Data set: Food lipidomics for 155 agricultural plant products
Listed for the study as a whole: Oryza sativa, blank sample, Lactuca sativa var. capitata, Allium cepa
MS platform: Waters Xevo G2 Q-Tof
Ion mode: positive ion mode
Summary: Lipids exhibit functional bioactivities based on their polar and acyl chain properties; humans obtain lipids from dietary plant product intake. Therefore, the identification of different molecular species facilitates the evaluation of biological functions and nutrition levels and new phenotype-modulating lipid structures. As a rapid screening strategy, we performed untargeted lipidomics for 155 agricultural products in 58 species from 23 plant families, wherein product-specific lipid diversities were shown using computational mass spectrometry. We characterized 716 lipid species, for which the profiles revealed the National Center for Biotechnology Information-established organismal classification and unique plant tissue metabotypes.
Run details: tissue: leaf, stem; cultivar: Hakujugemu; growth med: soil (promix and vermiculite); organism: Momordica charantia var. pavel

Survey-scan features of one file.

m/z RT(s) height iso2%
144.983 839 1.3e3 -
146.984 839 5.2e2 -
155.111 839 3.7e2 -
170.131 839 5.8e2 -
169.134 841 3.3e2 -
146.981 842 5.1e2 -
129.098 842 4.0e2 -
128.105 842 3.3e2 -
111.093 842 5.2e2 -
190.963 844 3.5e2 -
188.959 844 6.9e2 -
185.113 845 3.3e2 -
190.960 845 7.1e2 -
111.083 845 3.5e2 -
146.978 846 3.7e2 -
188.958 847 5.7e2 -
171.148 848 7.5e2 -
103.953 849 3.8e2 -
170.124 849 7.1e2 -
146.982 849 5.1e2 -
128.108 849 3.6e2 -
170.129 849 6.2e2 -
149.932 850 8.8e2 -
190.959 850 6.3e2 -
188.959 851 6.3e2 -
149.929 852 7.1e2 -
146.977 853 3.7e2 -
170.133 854 5.2e2 -
114.087 854 3.4e2 -
190.963 854 4.2e2 -
207.153 855 4.8e2 -
167.106 855 3.3e2 -
118.084 857 4.0e2 -
196.997 857 4.7e2 -
128.109 858 3.4e2 -
190.959 858 6.4e2 -
171.146 859 7.8e2 -
171.151 859 7.4e2 -
129.104 860 4.7e2 -
146.978 860 3.3e2 -
183.108 861 3.5e2 -
190.957 861 6.6e2 -
207.161 862 3.8e2 -
190.961 862 5.0e2 -
190.957 864 8.2e2 -
211.165 866 3.3e2 -
190.960 867 6.3e2 -
188.951 868 4.2e2 -
197.004 868 4.2e2 -
